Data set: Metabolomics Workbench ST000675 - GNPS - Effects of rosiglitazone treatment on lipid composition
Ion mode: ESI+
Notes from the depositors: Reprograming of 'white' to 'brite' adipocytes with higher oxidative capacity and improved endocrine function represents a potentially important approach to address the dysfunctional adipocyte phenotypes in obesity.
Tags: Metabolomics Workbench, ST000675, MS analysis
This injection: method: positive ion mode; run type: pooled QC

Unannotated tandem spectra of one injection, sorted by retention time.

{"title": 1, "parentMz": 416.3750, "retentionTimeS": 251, "mz_values": [88.1137, 173.1039, 175.0172, 191.1417, 299.1603, 371.3128, 399.2415, 399.3318, 416.3749], "intensity_values": [609, 58, 29, 61, 115, 170, 88, 221, 1000]}

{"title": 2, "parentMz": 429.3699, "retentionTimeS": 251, "mz_values": [59.0656, 88.1212, 184.0704, 309.0431, 429.3686], "intensity_values": [494, 259, 374, 485, 1000]}

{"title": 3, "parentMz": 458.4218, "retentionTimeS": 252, "mz_values": [88.1143, 132.1368, 132.1436, 391.3578, 458.4239], "intensity_values": [1000, 45, 134, 77, 167]}

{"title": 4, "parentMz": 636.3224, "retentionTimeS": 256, "mz_values": [589.2786, 589.3012, 619.2935, 619.3303], "intensity_values": [101, 37, 1000, 35]}

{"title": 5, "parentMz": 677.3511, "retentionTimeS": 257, "mz_values": [616.1719, 617.1759, 617.4400, 677.3573], "intensity_values": [67, 1000, 36, 177]}

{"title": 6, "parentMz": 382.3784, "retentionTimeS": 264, "mz_values": [59.0648, 71.0856, 101.0639, 322.0049], "intensity_values": [425, 839, 1000, 595]}

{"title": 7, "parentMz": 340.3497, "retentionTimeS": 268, "mz_values": [81.0704, 83.0843, 102.1325, 127.0869, 142.0860, 170.0818, 257.1505, 305.3164, 340.3472], "intensity_values": [17, 51, 19, 21, 66, 24, 119, 97, 1000]}

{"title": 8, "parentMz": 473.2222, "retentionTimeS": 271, "mz_values": [147.0204, 147.1164, 165.0283, 210.9926, 229.0012, 305.0320, 361.0989, 417.1594, 473.2229], "intensity_values": [119, 57, 35, 31, 49, 56, 127, 1000, 498]}

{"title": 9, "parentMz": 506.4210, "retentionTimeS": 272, "mz_values": [88.1128, 147.0208, 175.0123, 321.0244, 377.0900, 433.1498, 489.2140, 506.4234], "intensity_values": [154, 62, 54, 331, 479, 86, 1000, 139]}

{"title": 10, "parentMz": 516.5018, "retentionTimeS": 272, "mz_values": [88.1142, 100.1137, 109.1034], "intensity_values": [1000, 110, 230]}

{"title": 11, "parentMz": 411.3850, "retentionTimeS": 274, "mz_values": [67.0585, 109.1007, 127.1114, 267.2635, 393.3718, 411.3905], "intensity_values": [94, 1000, 99, 96, 311, 931]}

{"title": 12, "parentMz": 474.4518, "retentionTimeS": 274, "mz_values": [147.0198, 148.0232, 165.0312, 229.0020, 305.0357, 361.0976, 362.1034, 417.1589, 418.1620], "intensity_values": [92, 32, 35, 34, 31, 57, 55, 227, 1000]}

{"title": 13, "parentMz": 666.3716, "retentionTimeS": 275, "mz_values": [433.1491, 453.1254, 509.1855, 565.2499, 621.3094, 666.3677], "intensity_values": [28, 52, 109, 80, 911, 1000]}

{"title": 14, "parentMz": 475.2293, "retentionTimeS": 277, "mz_values": [147.1184, 361.1015, 363.1045, 417.1719, 418.1555, 418.1772, 419.1681, 475.2299], "intensity_values": [60, 140, 188, 50, 151, 101, 1000, 563]}

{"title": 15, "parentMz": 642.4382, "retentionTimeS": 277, "mz_values": [456.1402, 511.1847, 512.1907, 513.1942, 568.2570, 569.2585, 625.3212, 625.4119], "intensity_values": [32, 40, 81, 140, 46, 118, 1000, 34]}

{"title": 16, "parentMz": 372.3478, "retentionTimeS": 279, "mz_values": [95.0832, 95.0910, 97.0999, 143.1084, 267.2679, 337.3097, 355.1086, 355.3189, 355.3340, 355.3697, 372.3512], "intensity_values": [72, 72, 170, 118, 161, 1000, 837, 279, 325, 47, 48]}

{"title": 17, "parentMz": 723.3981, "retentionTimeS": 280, "mz_values": [102.1285, 103.1327, 509.1932, 510.1927, 566.2537, 621.3115, 622.3155], "intensity_values": [176, 37, 48, 82, 45, 203, 1000]}

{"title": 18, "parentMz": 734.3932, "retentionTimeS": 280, "mz_values": [433.1477, 621.2704, 621.3110, 734.3970], "intensity_values": [49, 59, 1000, 826]}

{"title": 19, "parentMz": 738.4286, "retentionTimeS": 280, "mz_values": [116.1444, 117.1040, 117.1455, 118.0844, 118.1251, 621.3183, 678.2793, 720.3085, 738.4238], "intensity_values": [106, 34, 84, 70, 386, 78, 65, 50, 1000]}

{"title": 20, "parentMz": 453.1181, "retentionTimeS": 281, "mz_values": [141.0775, 183.0129, 195.0562, 223.0520, 279.1035, 397.0649, 453.1223], "intensity_values": [13, 15, 30, 237, 18, 162, 1000]}

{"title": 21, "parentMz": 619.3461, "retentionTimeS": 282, "mz_values": [337.1535], "intensity_values": [1000]}

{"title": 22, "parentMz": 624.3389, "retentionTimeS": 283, "mz_values": [223.0523, 224.0574, 273.2134, 280.1162, 281.1216, 336.1807, 337.1866, 455.1316, 456.1335, 510.1872, 511.1916, 512.1970, 567.2548, 568.2571], "intensity_values": [93, 105, 90, 90, 97, 103, 107, 233, 212, 161, 598, 1000, 252, 812]}

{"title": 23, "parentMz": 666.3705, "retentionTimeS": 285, "mz_values": [453.1230, 509.1844, 565.2483, 621.3112, 666.3694], "intensity_values": [34, 131, 88, 1000, 947]}

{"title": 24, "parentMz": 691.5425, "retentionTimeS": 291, "mz_values": [69.0458, 86.0979, 124.9955, 166.0667, 184.0719, 190.1031, 301.1460, 335.1277, 413.2602, 434.1588, 628.4418, 629.4435, 631.3118, 691.5400], "intensity_values": [13, 10, 14, 11, 323, 12, 11, 15, 21, 18, 37, 11, 16, 1000]}

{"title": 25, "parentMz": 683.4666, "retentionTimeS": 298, "mz_values": [59.0612, 59.0672, 336.1898, 511.1871, 619.1558, 622.3143, 623.3063, 623.3336, 623.4689, 666.3592, 683.4708], "intensity_values": [36, 21, 45, 70, 61, 123, 46, 92, 139, 32, 1000]}

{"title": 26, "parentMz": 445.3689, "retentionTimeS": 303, "mz_values": [83.0868, 111.1203, 139.0785, 165.0546, 193.0816, 307.2979, 427.3590, 427.3832, 428.3670, 445.3630], "intensity_values": [78, 60, 50, 91, 138, 125, 88, 88, 29, 1000]}

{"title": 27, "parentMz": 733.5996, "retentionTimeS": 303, "mz_values": [184.0729, 675.5435, 733.5962], "intensity_values": [313, 1000, 139]}

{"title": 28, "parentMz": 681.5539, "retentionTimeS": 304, "mz_values": [59.0661, 468.4594, 468.4982, 498.4860, 509.1899, 565.2629, 621.3042, 622.3167, 622.3367, 622.4774, 681.5516], "intensity_values": [10, 17, 13, 167, 21, 22, 123, 12, 12, 285, 1000]}

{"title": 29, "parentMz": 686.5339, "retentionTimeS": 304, "mz_values": [184.0637, 184.0733, 492.4786, 514.4496, 514.4683, 626.3040, 638.4261, 638.4498, 645.3041, 668.4834, 675.5154, 675.5424, 675.5679, 686.5362], "intensity_values": [102, 219, 167, 369, 57, 188, 127, 439, 191, 194, 326, 1000, 195, 328]}

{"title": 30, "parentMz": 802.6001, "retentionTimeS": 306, "mz_values": [184.0742, 784.5846, 802.5970], "intensity_values": [228, 1000, 823]}

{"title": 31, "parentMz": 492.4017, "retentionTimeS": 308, "mz_values": [59.0631, 101.1102, 102.1292, 251.0485, 307.1126, 363.1715, 383.0274, 383.0650, 399.0615, 411.0989, 419.2350, 475.1913, 475.2986, 492.3996], "intensity_values": [179, 49, 546, 296, 403, 776, 66, 133, 155, 201, 759, 158, 982, 1000]}

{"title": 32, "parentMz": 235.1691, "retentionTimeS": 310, "mz_values": [57.0755, 98.9785, 151.0581, 173.0757, 179.1054, 218.1069, 235.1676], "intensity_values": [27, 143, 88, 189, 433, 159, 1000]}

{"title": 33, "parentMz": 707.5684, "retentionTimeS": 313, "mz_values": [184.0723, 494.4969, 500.4871, 518.4923, 524.5004, 648.4944, 707.5698], "intensity_values": [11, 37, 12, 18, 205, 304, 1000]}

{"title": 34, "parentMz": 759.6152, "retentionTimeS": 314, "mz_values": [184.0733, 701.5606, 759.6138], "intensity_values": [261, 1000, 144]}

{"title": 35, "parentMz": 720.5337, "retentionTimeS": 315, "mz_values": [100.1134, 149.0223, 184.0753, 313.1595, 500.4665, 500.4898, 518.4980, 518.5079, 621.3315, 621.3621, 691.0129, 720.5341], "intensity_values": [12, 9, 55, 13, 28, 116, 50, 11, 87, 69, 60, 1000]}

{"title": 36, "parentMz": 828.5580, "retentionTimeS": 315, "mz_values": [184.0731, 683.4525, 810.5982, 828.5538], "intensity_values": [199, 23, 420, 1000]}

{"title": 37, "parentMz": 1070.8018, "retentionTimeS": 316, "mz_values": [720.5209, 723.5511, 725.5342, 1070.8091], "intensity_values": [27, 82, 27, 1000]}

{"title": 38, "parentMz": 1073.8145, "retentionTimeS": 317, "mz_values": [540.4708, 664.4679, 723.5439, 1073.8234], "intensity_values": [86, 95, 1000, 794]}

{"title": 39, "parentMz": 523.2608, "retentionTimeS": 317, "mz_values": [107.0466, 117.0659, 121.0622, 131.0498, 131.0845, 141.0678, 145.0624, 159.0212, 159.0787, 215.0835, 227.0868, 253.1192, 271.1519, 523.2650], "intensity_values": [44, 13, 13, 22, 57, 27, 13, 114, 278, 80, 18, 49, 30, 1000]}

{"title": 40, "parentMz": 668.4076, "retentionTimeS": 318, "mz_values": [159.0815, 215.1422, 231.0792, 253.1249, 287.1501, 309.1908, 539.2572, 595.3173, 622.3533, 623.3130, 623.3574, 651.3858, 668.4101], "intensity_values": [107, 72, 82, 99, 57, 32, 164, 820, 34, 64, 449, 1000, 331]}

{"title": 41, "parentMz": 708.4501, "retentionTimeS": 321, "mz_values": [88.1136, 184.0721, 259.1925, 593.5332, 621.3488, 621.3762, 649.5129], "intensity_values": [1000, 111, 84, 177, 903, 44, 289]}

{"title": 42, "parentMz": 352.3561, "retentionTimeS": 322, "mz_values": [59.0661, 279.0987, 335.2676, 352.3566], "intensity_values": [27, 153, 65, 1000]}

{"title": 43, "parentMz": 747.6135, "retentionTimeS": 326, "mz_values": [184.0725, 671.5551, 689.5596, 747.6154], "intensity_values": [271, 39, 1000, 143]}

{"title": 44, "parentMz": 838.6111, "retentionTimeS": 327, "mz_values": [184.0721, 694.4318, 753.5222, 780.5536, 820.5834, 820.6232, 838.6024], "intensity_values": [223, 35, 103, 1000, 109, 54, 297]}

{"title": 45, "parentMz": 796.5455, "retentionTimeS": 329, "mz_values": [184.0742, 377.2576, 601.5109, 613.3884, 613.4825, 711.5392, 736.5488, 737.4682, 737.5068, 738.5059, 738.5404, 778.5828, 796.5482], "intensity_values": [32, 10, 6, 10, 92, 31, 14, 113, 29, 14, 7, 119, 1000]}

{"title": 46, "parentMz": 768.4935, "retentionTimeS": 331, "mz_values": [162.9554, 184.0732, 547.4706, 709.4213, 750.5569, 768.5010], "intensity_values": [14, 114, 16, 182, 18, 1000]}

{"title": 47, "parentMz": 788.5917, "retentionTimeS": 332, "mz_values": [184.0730, 599.5016, 730.5393, 788.5875], "intensity_values": [154, 62, 1000, 286]}

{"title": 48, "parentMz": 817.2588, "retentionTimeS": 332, "mz_values": [59.0632, 179.1046, 184.0725, 219.1706, 693.4399, 711.5207, 730.5450, 752.5251, 753.5341, 781.5514, 786.0283, 787.0060, 800.5097, 817.2630], "intensity_values": [82, 40, 63, 42, 43, 58, 121, 30, 45, 61, 30, 30, 61, 1000]}

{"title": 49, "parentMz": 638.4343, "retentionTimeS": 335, "mz_values": [88.1132, 279.1148, 335.1798, 453.1226, 509.1862, 565.2488, 621.3110, 638.4330], "intensity_values": [104, 67, 79, 100, 282, 155, 1000, 506]}

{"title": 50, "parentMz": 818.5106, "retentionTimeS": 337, "mz_values": [184.0763, 457.2354, 579.5277, 731.5276, 759.4295, 806.5232, 818.5190], "intensity_values": [86, 27, 31, 137, 99, 102, 1000]}

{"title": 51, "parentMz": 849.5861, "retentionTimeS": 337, "mz_values": [184.0673, 184.0788, 621.4797, 666.4871, 762.5696, 790.4850, 849.5781], "intensity_values": [10, 10, 74, 77, 82, 188, 1000]}

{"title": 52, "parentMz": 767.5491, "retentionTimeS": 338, "mz_values": [184.0718, 708.4987, 719.4845, 749.4983, 749.5563, 756.5486, 756.5754, 767.5541], "intensity_values": [311, 35, 279, 36, 107, 477, 316, 1000]}

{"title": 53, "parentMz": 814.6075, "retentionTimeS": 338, "mz_values": [184.0731, 756.5555, 814.6018], "intensity_values": [146, 1000, 169]}

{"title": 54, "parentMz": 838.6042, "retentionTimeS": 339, "mz_values": [184.0739, 780.5552, 838.6073], "intensity_values": [131, 1000, 234]}

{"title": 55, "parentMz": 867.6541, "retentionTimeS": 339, "mz_values": [184.0721, 590.5238, 780.5525, 807.5637], "intensity_values": [148, 52, 1000, 37]}

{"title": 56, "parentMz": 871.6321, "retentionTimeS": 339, "mz_values": [88.0769, 88.1143, 184.0735, 854.5609], "intensity_values": [129, 1000, 240, 242]}

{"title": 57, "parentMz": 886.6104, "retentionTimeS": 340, "mz_values": [101.1111, 102.1221, 103.0874, 804.5518, 886.6099], "intensity_values": [35, 23, 112, 33, 1000]}

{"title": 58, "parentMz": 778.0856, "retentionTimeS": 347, "mz_values": [125.0025, 184.0728, 595.4669, 704.5956, 719.4514, 725.5701, 726.5514, 726.5818, 727.5530, 754.1582, 756.5544, 757.5263, 771.4695], "intensity_values": [47, 361, 97, 45, 38, 69, 61, 31, 111, 62, 1000, 31, 31]}

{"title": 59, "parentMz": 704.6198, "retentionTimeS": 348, "mz_values": [125.0000, 184.0728, 185.0762, 686.5671], "intensity_values": [50, 1000, 325, 71]}

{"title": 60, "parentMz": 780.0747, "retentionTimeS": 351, "mz_values": [124.9984, 184.0747, 574.4883, 596.4604, 596.4862, 706.5369, 719.4748, 720.4664, 753.5259, 756.5637, 757.5854, 758.5756, 778.0353, 778.5527], "intensity_values": [54, 1000, 53, 101, 160, 51, 52, 338, 32, 74, 74, 148, 97, 64]}
